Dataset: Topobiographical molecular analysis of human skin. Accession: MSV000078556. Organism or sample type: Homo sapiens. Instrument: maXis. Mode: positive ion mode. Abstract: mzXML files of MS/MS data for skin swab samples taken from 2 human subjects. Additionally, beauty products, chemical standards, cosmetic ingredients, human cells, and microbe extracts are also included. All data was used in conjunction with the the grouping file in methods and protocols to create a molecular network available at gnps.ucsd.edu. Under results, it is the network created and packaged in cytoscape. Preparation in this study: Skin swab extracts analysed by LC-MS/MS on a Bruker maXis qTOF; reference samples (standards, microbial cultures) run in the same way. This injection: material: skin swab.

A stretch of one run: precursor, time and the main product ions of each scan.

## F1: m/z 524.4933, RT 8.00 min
          mz    Rel. Int.
=========================
     133.084            9
     137.134            6
     139.106            6
     141.173            8
     177.108           14
     258.144            7
     283.178           27
     283.228            7
     285.213            6
     313.307           21
     357.337           16
     420.377            8
     505.410            6
     507.425          100
     508.429           33
     509.429           10
     522.212            6
     522.599           11

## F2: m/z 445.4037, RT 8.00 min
          mz    Rel. Int.
=========================
     105.070           39
     107.086           24
     125.129           21
     133.103           30
     142.077           23
     172.005           21
     191.106           24
     233.225           21
     273.181           21
     287.196           33
     325.237           21
     391.338           29
     409.347           41
     412.358           26
     425.347           32
     427.355          100
     428.363           27
     429.357           24

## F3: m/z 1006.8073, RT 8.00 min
          mz    Rel. Int.
=========================
     107.090           18
     141.130           20
     151.123           17
     159.098           18
     225.129           20
     257.238           18
     295.075           18
     309.276           18
     311.293          100
     312.299           48
     313.272           18
     322.071           22
     365.135           19
     467.282           17
     583.306           21
     634.418           19
     989.692           21
    1003.022           19

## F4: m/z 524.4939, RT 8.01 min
          mz    Rel. Int.
=========================
     109.105            6
     133.087            9
     177.112           15
     195.131           12
     221.136            9
     283.175           26
     283.248            6
     284.180            7
     295.232            9
     313.306           17
     314.313            9
     357.324           11
     357.335            8
     507.426          100
     508.428           42
     509.434           12
     522.234            9
     522.602            7

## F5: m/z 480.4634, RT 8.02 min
          mz    Rel. Int.
=========================
     117.095            8
     133.087           12
     177.114           12
     199.121            7
     224.095            8
     234.140            7
     239.146           18
     240.152           20
     269.287            8
     279.277            7
     313.305           12
     321.215            8
     357.334            7
     419.375            8
     463.399          100
     464.403           10
     465.397            9
     473.764            7

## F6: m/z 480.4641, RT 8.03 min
          mz    Rel. Int.
=========================
      89.058            8
     133.086           22
     141.113           24
     177.112           15
     225.257            9
     226.258            8
     239.147           43
     278.905            8
     311.288           12
     313.312           20
     341.323            7
     435.369            7
     461.352           10
     463.397          100
     464.401           30
     465.405           10
     477.337            8
     478.345            9

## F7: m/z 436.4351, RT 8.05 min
          mz    Rel. Int.
=========================
      99.118            4
     117.088            4
     133.085           10
     177.118           10
     178.116            4
     194.957            4
     195.124           18
     196.122            4
     210.113            4
     225.258            4
     227.243            4
     291.265            5
     313.319            5
     392.948            4
     416.052            4
     419.371          100
     420.375           26
     421.371            8

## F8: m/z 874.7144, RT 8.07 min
          mz    Rel. Int.
=========================
     162.044            5
     175.133            6
     255.207            5
     309.290            4
     311.295          100
     312.299           20
     313.300            9
     327.288            5
     337.102           13
     388.151            5
     478.333            5
     487.364            4
     529.270            4
     533.401            6
     846.464            5
     857.625           16
     858.638            8
     872.919            5

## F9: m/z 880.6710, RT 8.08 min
          mz    Rel. Int.
=========================
     105.073           63
     136.123           51
     209.158           49
     235.076           47
     239.089           47
     273.174           47
     336.882           60
     337.105           51
     337.192           60
     338.114           49
     365.139           58
     419.267           49
     567.357           56
     833.595           56
     842.535           53
     876.645          100
     878.643           53
     878.746           51

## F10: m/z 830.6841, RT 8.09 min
          mz    Rel. Int.
=========================
     133.085            5
     139.113            4
     177.111            6
     196.014            4
     214.165            3
     221.140            4
     233.180            3
     255.232            4
     265.149            4
     293.179            3
     311.294          100
     311.722            3
     312.296           19
     365.135            5
     374.207            4
     480.383            4
     813.584           11
     814.598            6

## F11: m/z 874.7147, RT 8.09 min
          mz    Rel. Int.
=========================
     133.087           10
     165.090           12
     181.162           12
     235.130           10
     265.249           11
     289.135           10
     292.091           10
     304.213           11
     311.292          100
     311.333           12
     312.298           35
     447.228           12
     462.280           12
     503.294           11
     533.362           13
     832.671           12
     857.608           14
     871.576           12

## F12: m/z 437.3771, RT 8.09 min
          mz    Rel. Int.
=========================
     123.117           41
     132.153           35
     157.098           51
     159.127           36
     163.150           32
     185.131           52
     189.097           35
     189.135           33
     199.113           60
     201.133           55
     213.125           35
     215.147           35
     223.120           35
     225.156           36
     233.195           36
     337.119           33
     404.314           33
     435.329          100

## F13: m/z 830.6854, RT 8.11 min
          mz    Rel. Int.
=========================
     117.091            8
     177.110            8
     196.122            9
     285.207            8
     311.293          100
     312.301           28
     375.227            9
     375.366            7
     377.148            7
     394.333            7
     397.328            9
     437.337            9
     489.341            9
     501.355            9
     503.972            8
     692.958            9
     814.588           14
     828.631           10

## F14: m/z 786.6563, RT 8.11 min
          mz    Rel. Int.
=========================
      99.089            7
     109.921            7
     117.089            5
     133.087           10
     175.138            6
     311.294          100
     312.299           26
     345.217            5
     349.208            5
     353.202            5
     365.134           10
     422.338            6
     447.320           12
     475.298            6
     725.519            5
     769.565           14
     770.577            6
     771.580            9

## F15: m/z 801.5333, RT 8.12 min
          mz    Rel. Int.
=========================
     145.062            7
     159.081            8
     163.149            9
     278.175            7
     287.113            7
     287.278            7
     338.106            7
     348.183            7
     364.312            8
     365.136           40
     366.135           16
     378.323            9
     397.249            7
     459.321          100
     460.324           31
     462.327            7
     463.234            7
     673.451            8

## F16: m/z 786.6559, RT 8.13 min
          mz    Rel. Int.
=========================
     111.084            8
     117.093            8
     139.151            9
     211.121            8
     213.142            8
     217.140            8
     259.171           12
     264.929            8
     303.198            8
     311.293          100
     312.297           31
     313.304            8
     359.938            8
     392.240            8
     443.371           11
     749.600            8
     769.565           18
     770.552           21

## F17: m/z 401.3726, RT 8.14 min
          mz    Rel. Int.
=========================
     105.071           33
     107.086           35
     117.069           26
     119.081           26
     121.098           27
     123.118           27
     131.086           29
     135.100           27
     157.100           37
     175.108           32
     199.150           27
     238.171           26
     291.271          100
     292.273           54
     356.334           29
     365.326           27
     383.331           71
     399.314           26

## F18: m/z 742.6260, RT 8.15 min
          mz    Rel. Int.
=========================
     173.152            8
     177.054            7
     231.189            7
     232.192            8
     233.180            7
     273.187            9
     311.295          100
     312.297           14
     327.766            8
     333.203            7
     337.112            8
     351.239            8
     411.353            8
     513.376            9
     599.807            7
     717.479            8
     725.537           22
     726.539           10

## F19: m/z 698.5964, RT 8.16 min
          mz    Rel. Int.
=========================
      97.062           10
     105.035           10
     105.069           10
     135.116           19
     141.093           11
     163.074           16
     186.115           11
     205.194           11
     212.240           12
     233.172           17
     303.142           12
     311.294          100
     312.299           35
     328.202           11
     381.111           11
     648.954           12
     681.510           26
     682.526           15

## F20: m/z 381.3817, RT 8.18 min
          mz    Rel. Int.
=========================
     105.072           46
     109.100           33
     111.119           34
     125.130           36
     131.084           36
     133.104           47
     137.134           43
     145.100          100
     147.118           64
     159.116           78
     173.131           53
     187.150           42
     199.148           31
     201.159           35
     221.223           28
     241.201           29
     255.210           55
     275.272           40

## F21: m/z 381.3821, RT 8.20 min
          mz    Rel. Int.
=========================
      93.068           25
     105.069           45
     111.114           28
     117.069           30
     131.085           39
     133.101           45
     145.102           73
     147.118           51
     157.102           40
     159.117          100
     161.134           54
     163.149           25
     175.147           26
     185.134           29
     233.222           32
     241.194           47
     255.211           40
     261.260           32

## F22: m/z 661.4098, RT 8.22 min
          mz    Rel. Int.
=========================
     108.082           45
     123.045           39
     133.103           36
     150.966           39
     151.032           52
     173.128           37
     266.153           37
     269.245           58
     274.190           39
     283.268           37
     309.143           42
     314.829           39
     370.317           40
     397.248           39
     541.407          100
     542.406           84
     658.480           45
     659.483           58

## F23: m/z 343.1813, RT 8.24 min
          mz    Rel. Int.
=========================
      75.873            6
      97.946            5
     105.033           45
     106.037           10
     142.988            6
     163.075          100
     164.078           15
     165.077            5
     173.019            6
     205.100            5
     301.148            9
     305.129            6
     309.203            6
     323.210            5
     340.277            5
     341.231            5
     341.268            4
     341.312            5

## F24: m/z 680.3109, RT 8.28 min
          mz    Rel. Int.
=========================
     124.086            4
     162.127            4
     243.103            4
     244.096            4
     262.862            4
     284.264            5
     337.104           58
     337.306            4
     338.105           22
     365.136          100
     365.798            4
     366.140           18
     367.141            6
     381.322            4
     598.490            4
     599.483            6
     603.475            4
     677.450            5

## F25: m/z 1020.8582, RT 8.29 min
          mz    Rel. Int.
=========================
     115.083           77
     115.109           85
     197.081           85
     219.093           77
     232.203           85
     233.189           85
     258.975           88
     289.233           81
     302.243           85
     351.213          100
     465.340           88
     494.367           96
     512.272           85
     517.239           85
     527.921           85
     624.019           85
     737.351           92
    1004.742           85

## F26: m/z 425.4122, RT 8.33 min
          mz    Rel. Int.
=========================
     107.085           38
     109.102           34
     121.100           34
     135.116           55
     149.133           28
     161.132           54
     175.149           39
     187.151           34
     203.178           35
     205.195          100
     206.201           28
     219.207           29
     231.209           30
     245.224           43
     261.220           54
     329.283           64
     330.292           30
     407.368           69

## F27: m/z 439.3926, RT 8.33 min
          mz    Rel. Int.
=========================
      93.070           43
     107.082           44
     109.104           72
     119.085           46
     121.065           61
     123.078           43
     131.081          100
     137.094           48
     137.134           70
     145.104           54
     149.095           78
     159.116           61
     163.157           43
     164.123           48
     177.160           44
     187.073           48
     191.148           48
     301.221           46

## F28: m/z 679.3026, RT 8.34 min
          mz    Rel. Int.
=========================
     175.129            3
     178.135            4
     250.902            4
     253.112            4
     265.975            3
     283.266           16
     284.260            6
     321.236            3
     337.105           76
     338.108           11
     341.213            4
     342.261            4
     357.290            3
     365.136          100
     365.236            4
     366.137           19
     366.716            4
     367.145           10

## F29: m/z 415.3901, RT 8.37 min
          mz    Rel. Int.
=========================
     107.086           35
     109.109           54
     119.085           37
     133.100           38
     136.885           34
     141.092           48
     146.072           35
     149.132           38
     156.093           35
     157.100          100
     173.134           35
     197.135           34
     197.157           34
     231.176           37
     271.201           37
     323.287           35
     379.335           48
     397.339           63

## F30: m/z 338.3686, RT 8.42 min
          mz    Rel. Int.
=========================
      95.086           24
     100.079           15
     109.101           16
     114.090           20
     121.102           15
     125.133           14
     139.109           15
     142.124           34
     156.139           16
     165.167           16
     167.184           15
     184.169           14
     226.212           20
     254.288           14
     282.284           15
     303.305           55
     321.315          100
     322.316           21

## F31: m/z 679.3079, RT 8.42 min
          mz    Rel. Int.
=========================
     133.100            4
     163.083            4
     231.153            4
     247.203            4
     283.260            4
     323.260            4
     337.106           69
     338.107           14
     339.108            4
     339.339            4
     365.135          100
     366.142           22
     367.145            6
     392.929            4
     613.436            5
     641.434            4
     646.518            4
     676.597            5

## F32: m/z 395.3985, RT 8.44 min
          mz    Rel. Int.
=========================
     105.071           34
     109.101           31
     111.116           33
     117.070           33
     133.102           52
     145.101          100
     147.116           28
     157.102           44
     159.117           76
     160.122           25
     173.134           36
     185.132           25
     241.196           43
     255.211           46
     275.275           40
     289.290           33
     301.291           27
     393.299           27

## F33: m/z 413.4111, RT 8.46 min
          mz    Rel. Int.
=========================
     105.069           15
     119.084            7
     131.085            9
     133.102            9
     145.101           13
     147.116            8
     157.104            9
     159.117           22
     177.128           15
     199.150            9
     201.164           10
     215.180            9
     231.179            8
     241.198            9
     255.210            9
     395.366          100
     396.367           51
     411.359           38

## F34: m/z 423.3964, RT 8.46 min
          mz    Rel. Int.
=========================
     107.086           12
     119.084           21
     123.115           18
     147.117           20
     203.179           16
     205.196           19
     217.194           25
     219.174           29
     220.179           13
     231.209           12
     245.224           17
     259.204           13
     271.242           13
     313.247           15
     327.268          100
     328.273           22
     339.272           16
     340.267           13

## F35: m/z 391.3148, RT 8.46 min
          mz    Rel. Int.
=========================
      91.056            6
      93.071            7
      97.102            7
     105.068            7
     111.117            7
     113.129           10
     121.027           22
     123.115            6
     129.069            6
     145.100           10
     149.023          100
     150.026           20
     159.110           11
     167.034           20
     173.131            7
     216.075            7
     275.271           10
     313.159            7

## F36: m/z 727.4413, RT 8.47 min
          mz    Rel. Int.
=========================
     133.101            7
     143.102            7
     179.102            8
     239.151            7
     241.218            7
     285.253            7
     286.184            7
     309.271            9
     337.104          100
     338.108           18
     339.113           13
     392.160            8
     397.244            7
     723.498            9
     724.505            7
     724.614            7
     725.519           10
     725.578           14

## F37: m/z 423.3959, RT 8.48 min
          mz    Rel. Int.
=========================
     107.085           11
     109.100           13
     119.086           11
     121.102           14
     123.118           11
     137.132           13
     145.100           11
     205.156           14
     205.195           16
     217.194           16
     219.173           30
     245.225           14
     257.231           11
     285.221           11
     327.268          100
     328.269           11
     339.269           27
     340.268           15

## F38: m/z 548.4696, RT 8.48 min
          mz    Rel. Int.
=========================
     115.112           63
     147.100           27
     175.133           40
     214.159           50
     231.198           27
     246.241           31
     272.198           30
     295.226           54
     298.744           26
     337.103           26
     529.392           26
     533.442           32
     539.909           82
     540.406          100
     541.407           38
     542.388           45
     543.385           40
     545.380           26

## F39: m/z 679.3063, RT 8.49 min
          mz    Rel. Int.
=========================
     161.020            2
     277.326            3
     283.265            6
     297.848            3
     327.244            2
     337.104           53
     338.105           15
     339.113            4
     365.135          100
     366.139           28
     367.139            5
     386.272            2
     391.279            2
     676.492            4
     676.600           10
     677.452            6
     677.489            3
     677.605            5

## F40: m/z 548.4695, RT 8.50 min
          mz    Rel. Int.
=========================
     115.110           22
     117.090           21
     173.150           33
     233.174           22
     277.219           39
     295.224           67
     296.222           24
     298.742           20
     328.262           34
     337.107           44
     533.461           20
     539.912          100
     540.410           94
     540.905           46
     541.416           32
     542.388           36
     542.889           41
     545.455           21

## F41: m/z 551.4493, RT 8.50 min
          mz    Rel. Int.
=========================
     173.152           30
     269.724           18
     277.218           25
     295.226           74
     296.230           38
     298.737           29
     301.217           29
     405.333           19
     533.459           24
     539.910           59
     540.416           55
     542.385           45
     542.894           25
     543.393           27
     548.429           64
     548.925          100
     549.426           32
     549.929           31

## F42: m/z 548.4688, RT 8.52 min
          mz    Rel. Int.
=========================
     101.100           15
     143.107           16
     173.153           37
     231.190           21
     243.175           20
     272.195           19
     295.227           49
     298.742           22
     301.212           27
     338.106           14
     405.312           14
     539.914          100
     540.412           47
     540.485           15
     540.914           18
     542.392           24
     542.895           17
     545.379           14

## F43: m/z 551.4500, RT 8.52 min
          mz    Rel. Int.
=========================
     115.112           17
     117.096           19
     173.154           29
     214.158           34
     220.154           16
     232.196           17
     269.721           23
     282.279           18
     289.237           35
     295.226           35
     539.913           57
     540.416           47
     542.390           17
     542.931           18
     543.395           17
     548.425           53
     548.929          100
     549.423           49

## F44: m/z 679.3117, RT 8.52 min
          mz    Rel. Int.
=========================
     159.099            3
     161.131            3
     220.954            3
     283.263            9
     284.270            6
     336.827            3
     337.105           59
     338.108           17
     365.136          100
     366.139           31
     367.140            3
     368.147            5
     387.205            3
     430.859            4
     528.748            3
     663.501            3
     676.608            9
     677.614            7

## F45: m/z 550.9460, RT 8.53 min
          mz    Rel. Int.
=========================
     115.112           31
     173.153           28
     195.143           21
     231.194           19
     233.172           28
     295.227           21
     298.732           20
     539.913          100
     540.414           72
     540.915           32
     542.392           83
     542.891           42
     543.395           21
     548.423           64
     548.471           19
     548.924           78
     549.352           23
     549.420           69

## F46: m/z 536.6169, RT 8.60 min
          mz    Rel. Int.
=========================
      92.061           34
     102.094           52
     108.094           36
     116.109           48
     147.116           47
     151.076           34
     161.121           36
     191.178           40
     205.108           45
     264.271           78
     273.275           36
     294.819           36
     312.329           38
     337.130           47
     439.390           38
     502.501           36
     520.514           71
     521.520          100

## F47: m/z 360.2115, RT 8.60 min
          mz    Rel. Int.
=========================
     105.033           43
     106.037            6
     107.040            2
     123.080            3
     135.044            2
     163.075          100
     164.078           14
     165.077            2
     213.098            2
     242.192            2
     297.093            3
     323.292            2
     336.010            3
     343.151            2

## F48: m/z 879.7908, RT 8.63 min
          mz    Rel. Int.
=========================
     147.114            7
     163.116            8
     169.001            7
     245.103            6
     283.265            7
     327.283            7
     435.269            7
     451.355          100
     452.352           48
     453.359           22
     469.366           27
     470.375           12
     532.388            7
     570.326            7
     637.506            6
     664.581            8
     876.640           10
     877.217            7

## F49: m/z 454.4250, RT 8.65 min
          mz    Rel. Int.
=========================
      99.081            7
     122.063            7
     133.103            6
     135.116            6
     152.109            8
     182.197            8
     185.131            8
     196.136           11
     210.153           11
     269.029            8
     372.351            7
     397.383            7
     413.177            7
     415.350            9
     436.380          100
     437.382           34
     438.380           10
     451.367            9

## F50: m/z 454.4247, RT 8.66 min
          mz    Rel. Int.
=========================
      96.046            6
     111.043           14
     112.045            6
     112.088            7
     117.067            8
     128.113            6
     141.115           11
     153.087            8
     155.108           13
     179.110           15
     196.132           10
     239.161            7
     265.764            6
     397.358            9
     436.380          100
     436.434            6
     437.382           31
     438.385            7

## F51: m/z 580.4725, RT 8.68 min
          mz    Rel. Int.
=========================
     117.088           16
     173.153           24
     214.154           21
     231.192           29
     241.215           15
     261.245           15
     365.138           22
     560.504           21
     568.931           39
     569.435           47
     569.930           17
     569.974           18
     570.434           17
     571.907           16
     577.453           55
     577.946          100
     578.447           29
     578.947           33

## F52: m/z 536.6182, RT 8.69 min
          mz    Rel. Int.
=========================
     113.060           22
     121.102           25
     123.117           23
     221.152           24
     263.242           34
     264.267           42
     265.178           24
     265.268           37
     271.323           24
     282.284           32
     284.294           43
     299.057           24
     311.255           22
     493.408           25
     520.504          100
     526.296           23
     533.380           74
     534.385           57

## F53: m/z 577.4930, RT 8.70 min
          mz    Rel. Int.
=========================
     115.111           16
     117.088           25
     173.153           47
     174.156           14
     231.196           28
     233.178           13
     261.110           23
     267.156           14
     269.715           22
     293.206           14
     298.735           20
     337.106           56
     365.136           20
     568.930           78
     569.436          100
     569.938           25
     571.410           20
     571.913           23

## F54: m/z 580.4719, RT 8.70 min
          mz    Rel. Int.
=========================
     115.110           17
     173.155           36
     175.132           14
     231.193           17
     293.214           12
     299.244           16
     327.770           13
     537.574           12
     568.929           53
     569.433           39
     569.941           47
     571.413           58
     571.910           35
     572.405           22
     577.446           77
     577.945          100
     578.448           66
     578.944           19

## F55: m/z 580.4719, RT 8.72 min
          mz    Rel. Int.
=========================
     173.155           33
     231.193           19
     267.153           15
     269.717           27
     272.197           20
     289.229           14
     291.219           14
     365.127           15
     563.360           13
     568.931           58
     569.433           75
     569.936           38
     571.415           46
     571.914           32
     577.445           98
     577.945          100
     578.449           38
     578.951           19

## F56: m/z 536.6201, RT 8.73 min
          mz    Rel. Int.
=========================
     109.099           24
     144.139           29
     191.136           25
     200.192           29
     225.102           35
     284.294          100
     285.297           27
     296.261           28
     298.280           25
     310.312           33
     427.777           35
     475.345           29
     494.407           27
     516.308           25
     518.488           32
     520.500           52
     521.506           46
     531.916           27

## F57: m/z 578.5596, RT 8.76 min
          mz    Rel. Int.
=========================
      95.086           16
     105.071           17
     115.110           16
     173.155           16
     214.156           35
     218.190           15
     227.203           15
     231.195           23
     233.175           18
     243.180           17
     243.210           30
     277.217           19
     337.105           17
     396.344           24
     397.345           15
     543.492           16
     560.502          100
     561.508           36

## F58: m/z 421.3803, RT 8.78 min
          mz    Rel. Int.
=========================
     121.100           12
     141.114           12
     149.028           12
     171.139            9
     173.133           18
     191.178           13
     217.158          100
     218.163           19
     229.195            9
     243.173           12
     273.223            9
     293.175           13
     311.224           10
     312.234           10
     325.253           19
     337.106           16
     365.130           10
     403.336            9

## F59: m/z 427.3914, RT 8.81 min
          mz    Rel. Int.
=========================
      91.052           16
     105.070            8
     107.086           13
     173.097           21
     195.114            8
     209.137            9
     249.267            8
     269.189           12
     271.208            8
     307.265            8
     321.158            8
     323.178            8
     335.292            8
     398.259            8
     409.345          100
     410.352           18
     411.357           13
     425.291           12

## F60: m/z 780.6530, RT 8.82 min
          mz    Rel. Int.
=========================
     115.114           20
     117.090           45
     173.153           50
     184.074           12
     255.234           13
     290.231           12
     337.105           56
     338.103           23
     342.275           12
     365.136          100
     366.138           16
     379.820           11
     425.297           12
     471.308           46
     772.073           25
     777.532           11
     777.594           22
     778.661           13
